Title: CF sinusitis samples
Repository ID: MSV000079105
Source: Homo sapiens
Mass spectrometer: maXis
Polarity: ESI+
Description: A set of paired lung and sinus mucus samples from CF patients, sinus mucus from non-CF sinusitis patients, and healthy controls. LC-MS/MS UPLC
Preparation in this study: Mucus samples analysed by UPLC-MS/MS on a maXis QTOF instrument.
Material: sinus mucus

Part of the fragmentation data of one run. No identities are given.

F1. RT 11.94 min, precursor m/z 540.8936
# +++ [25-100%]
200.9541, 226.9506
# ++ [5-25%]
135.0088, 180.9664, 202.9870, 228.9618, 265.9659, 270.9759, 282.3035, 297.1273, 300.3159, 336.9327, 336.9775, 359.1484, 398.8675, 459.0343, 493.1031, 521.1562, 537.6359, 538.2934, 538.5933, 539.3307

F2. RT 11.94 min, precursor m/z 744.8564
# +++ [25-100%]
184.0739, 200.9553, 226.9515, 227.9541, 270.9793, 336.9294, 362.9309, 404.9185, 430.9200
# ++ [5-25%]
177.0523, 197.0818, 221.9663, 230.9264, 330.8968, 381.9594, 401.9364, 404.9760, 491.2399, 566.9112, 584.8777, 665.8176, 675.4811

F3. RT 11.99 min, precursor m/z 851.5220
# +++ [25-100%]
158.9658, 226.9537, 379.9023
# ++ [5-25%]
150.1360, 227.9631, 267.1326, 311.9175, 362.9296, 388.9338, 430.9163, 463.2096, 469.9372, 514.9008, 515.8812, 560.5275, 586.3226, 647.5656, 648.5713, 649.5925, 670.8066, 692.8465, 785.5712

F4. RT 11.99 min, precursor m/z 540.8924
# +++ [25-100%]
135.0040, 200.9530, 270.9791
# ++ [5-25%]
129.9875, 130.9969, 158.9642, 197.9852, 203.0749, 205.0850, 226.9538, 230.9267, 255.2833, 282.3216, 283.2788, 288.9037, 309.1364, 336.9264, 364.2201, 475.4670, 499.2874, 499.4430, 538.7972

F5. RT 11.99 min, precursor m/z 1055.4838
# +++ [25-100%]
226.9530, 294.9374, 362.9290, 430.9187
# ++ [5-25%]
129.9920, 135.0065, 227.9493, 296.9352, 329.2372, 363.9164, 364.9394, 381.0537, 498.8991, 566.9064, 583.9108, 647.8944, 649.9223, 715.8799, 719.8578, 834.6827, 901.2538, 921.7183

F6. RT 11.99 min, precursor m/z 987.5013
# +++ [25-100%]
226.9535
# ++ [5-25%]
158.9601, 294.9399, 333.9521, 362.9272, 378.9114, 411.1591, 430.9316, 442.8905, 447.9022, 498.9106, 499.9165, 514.8793, 588.5463, 603.9167, 620.5705, 634.8807, 647.5605, 692.7941, 719.9219, 787.8654, 827.8088

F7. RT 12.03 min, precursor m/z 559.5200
# +++ [25-100%]
559.5203
# ++ [5-25%]
130.9741, 130.9946, 131.9942, 158.9685, 200.9547, 216.9309, 217.1185, 218.9254, 226.9509, 235.1738, 249.1585, 270.9749, 279.0640, 294.2082, 332.8692, 338.9202, 393.1606, 427.2002, 513.9844, 542.6358, 557.9860

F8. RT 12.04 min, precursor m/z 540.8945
# +++ [25-100%]
129.9898, 130.9923, 135.0043, 151.1301, 197.9769, 200.0826, 200.9532, 203.0352, 222.1443, 226.9496, 254.2844, 282.3250, 283.2821, 538.8040
# ++ [5-25%]
132.9907, 158.9659, 160.9715, 200.9929, 201.9539, 270.9814, 282.3030, 530.2687

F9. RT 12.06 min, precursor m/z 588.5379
# +++ [25-100%]
135.0018, 588.5432
# ++ [5-25%]
120.9865, 129.9807, 150.1263, 157.0815, 158.9659, 167.1117, 177.9936, 226.9522, 249.0203, 265.9726, 269.1434, 272.9046, 435.8987, 452.8088, 453.1646, 466.8274, 513.9123, 585.4555, 586.6069, 586.6543

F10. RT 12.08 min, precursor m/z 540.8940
# +++ [25-100%]
129.9915, 135.0042, 158.9605, 175.0322, 200.9547, 226.9538, 265.9641, 269.1924, 270.9781, 282.3203, 340.1561
# ++ [5-25%]
120.9865, 151.9705, 195.1087, 283.2821, 362.9261, 420.8768, 485.5180, 492.5524, 521.5834, 538.2997, 538.4807

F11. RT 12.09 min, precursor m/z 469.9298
# +++ [25-100%]
129.9883, 200.9536, 226.9511, 265.9679, 336.9314, 467.3177, 468.2949
# ++ [5-25%]
132.9907, 158.9627, 163.0690, 179.1079, 197.9736, 254.1531, 265.0841, 266.9620, 272.1129, 399.8658, 405.0040, 413.2602, 438.2578, 465.8862, 468.3853

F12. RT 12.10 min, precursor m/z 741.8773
# +++ [25-100%]
200.9540, 226.9530, 235.1829, 265.9636, 336.9287, 404.9190
# ++ [5-25%]
129.9881, 158.9689, 167.0680, 242.9153, 249.1554, 270.9749, 292.9193, 317.9462, 330.9077, 354.8804, 401.9378, 469.9199, 540.8894, 638.8736, 668.8663, 739.8041

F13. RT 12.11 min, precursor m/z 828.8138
# +++ [25-100%]
132.9884, 226.9546, 329.0711, 362.9359, 417.9219, 420.8772
# ++ [5-25%]
134.9995, 283.1281, 289.1676, 352.9821, 354.8916, 380.9721, 407.9532, 419.9762, 437.1836, 502.8679, 534.8569, 647.5634, 648.5915, 719.8471, 745.8901, 825.4628

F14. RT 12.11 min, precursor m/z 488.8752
# +++ [25-100%]
107.9727, 116.0598, 129.9829, 158.9641, 209.0830, 216.9177, 216.9397, 223.9097, 226.9558, 230.9567, 235.1280, 240.9311, 263.1273, 295.9620, 301.1338, 307.1137, 314.0758, 416.3651, 445.2599, 447.4044, 471.3404, 487.3315

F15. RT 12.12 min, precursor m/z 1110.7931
# +++ [25-100%]
226.9550, 294.9496, 362.9337, 430.9192, 466.2170, 634.8834, 635.9042, 651.3488, 760.8298, 770.8541, 829.2753
# ++ [5-25%]
293.1339, 315.2373, 415.2004, 566.8993, 567.9221, 638.8837, 771.8483, 828.0836, 837.4449, 886.7465, 907.8558

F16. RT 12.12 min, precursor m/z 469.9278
# +++ [25-100%]
129.9890, 158.9639, 197.9771, 200.9532, 226.9531, 265.9640, 283.1147
# ++ [5-25%]
221.1369, 230.9416, 268.9475, 276.9337, 280.9156, 309.1959, 323.1412, 337.0616, 400.8773, 405.2083, 412.2898, 425.2158, 467.2401, 467.2962, 467.8170

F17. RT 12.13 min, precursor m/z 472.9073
# +++ [25-100%]
135.0034, 158.9599, 179.0679, 200.9530
# ++ [5-25%]
129.9923, 130.9901, 132.9861, 134.0070, 172.1166, 195.1031, 197.9713, 266.9798, 287.1608, 307.1521, 312.8743, 326.2792, 331.2589, 332.8801, 342.2184, 360.2694, 427.2372, 471.3224

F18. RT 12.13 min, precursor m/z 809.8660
# +++ [25-100%]
150.1279
# ++ [5-25%]
151.1395, 158.9676, 185.9505, 200.9591, 226.9520, 227.9571, 265.9683, 297.0072, 333.9563, 364.9383, 401.9443, 421.0891, 430.9144, 515.8948, 528.1672, 546.4440, 566.8875, 760.7968, 768.5620, 806.5615, 807.5699

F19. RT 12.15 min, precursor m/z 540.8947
# +++ [25-100%]
135.0039, 200.9542
# ++ [5-25%]
129.9886, 158.9683, 195.1114, 227.9511, 255.2950, 265.9710, 266.9659, 282.3132, 298.9138, 311.1166, 320.8699, 409.1841, 420.8564, 461.1046, 492.5492, 506.5622, 520.5793, 537.4882, 538.5869, 538.8179

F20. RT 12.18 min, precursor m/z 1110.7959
# +++ [25-100%]
226.9500, 243.9369, 265.9727, 270.9780, 275.1284, 347.2474, 362.9272, 430.9103, 430.9806, 512.8796, 566.8904, 584.8777, 634.8754, 647.5753, 702.8678, 725.2288, 770.8527, 791.8198, 838.8389, 906.8948, 908.8215, 952.2622

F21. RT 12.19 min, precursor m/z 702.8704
# +++ [25-100%]
226.9541
# ++ [5-25%]
158.9645, 294.9408, 362.9297, 430.9187
# + [0-5%]
150.1336, 217.1273, 227.9581, 228.9528, 256.9464, 256.9719, 363.9344, 381.3024, 431.1128, 432.9287, 433.1358, 434.8938, 437.1919, 516.8309, 660.0273, 670.8597, 700.5896

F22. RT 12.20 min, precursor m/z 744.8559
# +++ [25-100%]
158.9663, 184.0705, 226.9531, 265.9644, 268.9541, 270.9764, 294.9452, 336.9308, 338.9667, 362.9364, 401.9391, 404.9192, 405.9498, 406.9649, 430.9125, 469.9298, 472.9050, 472.9150, 474.8206, 474.9478, 540.8906, 566.8900

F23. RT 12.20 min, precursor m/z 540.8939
# +++ [25-100%]
129.9861, 200.9540
# ++ [5-25%]
131.9919, 132.9907, 133.9863, 189.1366, 197.9743, 198.0833, 198.9834, 226.9696, 254.2895, 265.9655, 282.3116, 283.3237, 325.0078, 336.9337, 339.1548, 341.1589, 358.0404, 489.8470, 492.5565, 539.3114

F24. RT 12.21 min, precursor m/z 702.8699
# +++ [25-100%]
226.9522, 362.9294
# ++ [5-25%]
150.1311, 158.9650, 227.9569, 265.9646, 294.9406, 430.9201, 502.8647
# + [0-5%]
159.9580, 161.0144, 184.0719, 200.9570, 227.0295, 270.9756, 329.2517, 337.0579, 344.8891, 514.9008, 633.5490, 660.8379, 670.3907

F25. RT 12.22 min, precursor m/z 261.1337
# +++ [25-100%]
191.1509, 205.1302, 207.1508, 232.1711, 245.1194, 248.1355, 261.1310

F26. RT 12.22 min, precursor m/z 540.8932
# +++ [25-100%]
135.0028, 200.9552, 201.9609, 226.9538, 539.3465
# ++ [5-25%]
90.9753, 103.0140, 132.9631, 162.9445, 197.9769, 202.9530, 242.2984, 265.9597, 266.9668, 282.3224, 286.3208, 301.2133, 385.0735, 436.3268, 510.3408, 538.2636, 538.4977

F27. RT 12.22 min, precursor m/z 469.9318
# +++ [25-100%]
129.9879, 158.9628, 187.0540, 197.9724, 200.9521, 209.0801, 226.9501, 265.9681, 336.9300, 466.5351, 467.8256
# ++ [5-25%]
130.9832, 132.9838, 137.0607, 198.9553, 199.9869, 250.1113, 266.9668, 279.1538, 394.8830, 425.2240, 467.3091

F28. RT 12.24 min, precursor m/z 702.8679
# +++ [25-100%]
226.9540
# ++ [5-25%]
158.9650, 229.9566, 265.9736, 294.9437, 362.9314, 430.9126
# + [0-5%]
135.0065, 140.9581, 150.1336, 156.9842, 193.0846, 214.9335, 214.9539, 227.9563, 267.1261, 270.9878, 292.9465, 364.9612, 598.4028, 598.8410, 670.3907

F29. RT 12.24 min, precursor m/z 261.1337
# +++ [25-100%]
135.0805, 175.1139, 180.1749, 217.1303, 231.1442, 261.1300

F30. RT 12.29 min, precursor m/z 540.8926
# +++ [25-100%]
200.9529
# ++ [5-25%]
107.9706, 124.0840, 129.9888, 130.9900, 135.0025, 158.9636, 197.9754, 215.9881, 226.9535, 228.0202, 230.9234, 254.2919, 270.9814, 282.3205, 327.0957, 337.9258, 488.8477, 537.3083, 538.2728, 538.6037, 538.8132
